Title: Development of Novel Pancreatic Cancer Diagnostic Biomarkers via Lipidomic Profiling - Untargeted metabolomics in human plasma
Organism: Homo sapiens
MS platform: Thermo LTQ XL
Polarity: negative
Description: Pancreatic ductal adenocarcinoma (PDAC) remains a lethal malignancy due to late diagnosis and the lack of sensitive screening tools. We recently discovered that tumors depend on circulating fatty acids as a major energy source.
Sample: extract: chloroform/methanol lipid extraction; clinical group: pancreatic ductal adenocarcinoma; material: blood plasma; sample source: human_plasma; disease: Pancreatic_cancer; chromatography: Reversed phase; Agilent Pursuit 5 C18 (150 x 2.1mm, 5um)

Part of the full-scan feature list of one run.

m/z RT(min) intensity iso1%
91.004 0.22 3.2e5 -
104.954 0.22 7.6e4 -
306.918 0.22 6.4e4 -
104.954 0.38 4.8e4 -
306.918 0.47 4.7e4 -
170.944 0.82 7.1e4 -
306.918 0.82 6.2e4 -
89.024 0.88 8.0e4 -
91.004 0.99 4.9e5 -
160.842 1.04 4.4e5 -
94.925 1.09 1.2e6 -
92.928 1.09 9.7e5 -
152.883 1.09 7.8e5 -
268.800 1.09 5.2e5 -
108.902 1.09 4.4e5 -
168.857 1.09 3.6e5 -
166.860 1.09 3.5e5 -
270.797 1.09 3.3e5 -
110.899 1.09 3.1e5 -
226.815 1.09 2.9e5 -
154.881 1.09 2.5e5 -
224.818 1.09 2.3e5 -
96.922 1.09 2.2e5 -
150.886 1.10 8.2e5 -
210.841 1.10 4.5e5 -
284.774 1.10 4.4e5 -
208.844 1.10 3.6e5 -
266.803 1.10 3.3e5 -
286.771 1.10 2.6e5 -
282.777 1.10 2.4e5 -
212.838 1.10 2.2e5 -
215.032 1.11 2.9e6 -
217.029 1.11 9.2e5 -
246.950 1.12 5.0e5 -
160.915 1.13 2.5e5 -
220.870 1.13 1.9e5 -
162.912 1.13 1.8e5 -
218.873 1.14 2.0e5 -
170.944 1.17 3.0e5 -
228.902 1.17 2.4e5 -
102.957 1.18 1.6e6 -
104.954 1.18 5.6e5 -
118.930 1.18 2.7e5 -
112.985 1.23 2.8e6 -
128.959 1.23 4.3e5 -
238.931 1.23 3.6e5 -
89.024 1.23 2.3e5 -
269.087 1.23 1.7e5 -
254.905 1.23 1.5e5 -
179.056 1.24 1.1e6 -
225.061 1.24 9.8e5 -
180.972 1.24 4.8e5 -
248.959 1.24 3.6e5 -
157.011 1.24 2.7e5 -
306.918 1.24 1.5e5 -
264.933 1.24 1.3e5 -
103.040 1.29 2.5e5 -
146.983 1.29 1.9e5 -
160.915 1.32 1.0e5 -
210.842 1.34 9.5e4 -
367.157 1.37 2.3e5 -
129.055 1.38 1.7e5 -
108.902 1.38 1.4e5 -
162.839 1.39 7.9e5 -
197.807 1.40 4.4e5 -
164.836 1.42 2.8e5 -
152.883 1.42 1.7e5 -
268.800 1.42 8.8e4 -
160.842 1.43 8.4e5 -
195.810 1.43 3.4e5 -
150.886 1.43 1.8e5 -
369.172 1.45 1.1e5 -
199.804 1.51 2.1e5 -
343.993 1.67 2.0e5 -
420.249 1.75 2.4e6 23
410.220 1.75 2.1e6 22
91.004 1.75 3.2e5 -
164.854 1.75 1.5e5 -
374.243 1.76 3.3e5 -
239.092 1.84 1.6e5 -
257.818 1.89 9.1e4 -
152.883 1.90 9.0e4 -
150.886 1.90 9.0e4 -
255.821 1.90 8.5e4 -
219.845 1.90 7.8e4 -
154.898 1.95 5.4e4 -
212.978 2.06 2.5e5 -
411.193 2.06 1.9e5 -
421.221 2.06 1.4e5 -
164.927 2.06 1.2e5 -
329.151 2.06 1.0e5 -
160.915 2.06 6.9e4 -
293.174 2.07 3.5e5 -
191.107 2.07 1.9e5 -
228.902 2.19 7.5e4 -
89.024 2.21 6.3e4 -
413.189 2.25 5.6e4 -
230.899 2.37 4.7e4 -
238.931 2.40 1.5e5 -
170.944 2.40 1.2e5 -
174.956 2.41 1.8e5 -
232.914 2.41 6.1e4 -
160.915 2.47 4.6e4 -
89.024 2.52 6.2e4 -
335.221 2.60 6.8e4 -
309.206 2.60 5.3e4 -
306.918 2.70 7.6e4 -
242.942 2.72 9.0e4 -
232.914 2.78 3.5e4 -
112.985 2.79 1.2e6 -
168.989 2.80 1.4e5 -
154.974 2.80 7.5e4 -
162.982 2.80 5.4e4 -
157.011 2.80 4.8e4 -
239.164 2.87 4.3e4 -
180.972 2.92 2.7e5 -
405.227 2.92 1.5e5 -
395.197 2.92 1.3e5 -
311.167 2.97 9.9e4 -
317.211 3.04 5.3e4 -
427.271 3.15 6.1e5 24
449.253 3.15 1.4e5 -
391.295 3.16 4.6e6 25
459.282 3.16 3.6e5 21
293.211 3.23 4.7e5 19
311.221 3.23 4.4e5 -
395.197 3.23 3.9e5 25
405.227 3.23 3.9e5 28
295.226 3.23 2.9e5 -
379.209 3.23 1.4e5 -
316.946 3.23 1.3e5 -
325.183 3.23 1.3e5 -
91.004 3.23 1.3e5 -
238.931 3.23 1.2e5 -
250.144 3.26 2.0e5 -
242.942 3.29 5.3e4 -
306.918 3.29 5.1e4 -
170.944 3.29 4.8e4 -
343.226 3.30 2.1e5 -
317.211 3.34 1.4e5 -
364.259 3.37 9.5e4 -
323.170 3.38 1.9e5 -
313.141 3.38 9.6e4 -
277.165 3.38 5.7e4 -
353.232 3.39 5.2e4 -
248.959 3.42 2.7e5 -
339.198 3.44 1.1e5 -
297.242 3.44 6.9e4 -
345.242 3.47 4.1e4 -
313.237 3.48 8.1e4 -
295.227 3.50 4.7e4 -
485.280 3.52 5.5e4 -
512.297 3.56 1.5e5 -
586.312 3.57 1.3e5 30
157.011 3.57 3.7e4 -
319.227 3.63 7.1e5 21
387.214 3.63 1.1e5 -
385.198 3.67 5.0e4 -
317.211 3.68 4.0e5 21
473.281 3.69 2.8e5 30
378.240 3.69 6.9e4 -
489.257 3.69 5.2e4 -
538.313 3.71 2.5e5 26
343.226 3.71 8.5e4 -
341.211 3.75 1.4e5 -
249.148 3.78 8.3e4 -
364.259 3.79 2.3e5 21
269.211 3.79 3.4e4 -
612.328 3.82 2.3e5 29
349.240 3.82 1.1e5 -
588.327 3.83 2.8e5 31
524.275 3.83 1.6e5 32
599.317 3.83 1.1e5 -
526.312 3.83 9.4e4 -
500.276 3.86 1.0e5 -
295.226 3.87 8.5e4 -
564.328 3.88 1.5e6 30
554.299 3.89 5.8e4 -
632.315 3.89 5.4e4 -
476.276 3.90 1.9e5 22
508.302 3.90 3.2e4 -
522.318 3.93 3.3e4 -
489.316 3.93 2.9e4 -
552.328 3.95 3.7e4 -
157.011 3.95 2.7e4 -
608.316 3.96 5.2e4 -
255.195 3.96 2.6e4 -
379.232 3.97 1.0e5 -
333.227 3.97 2.8e4 -
162.982 3.97 2.3e4 -
257.211 3.98 2.9e4 -
295.226 4.01 3.2e4 -
590.344 4.02 6.9e4 -
566.344 4.03 8.2e4 -
492.307 4.03 3.3e4 -
271.227 4.05 6.6e4 -
532.296 4.05 2.6e4 -
530.299 4.06 8.6e4 -
506.323 4.06 3.1e4 -
154.974 4.08 4.6e4 -
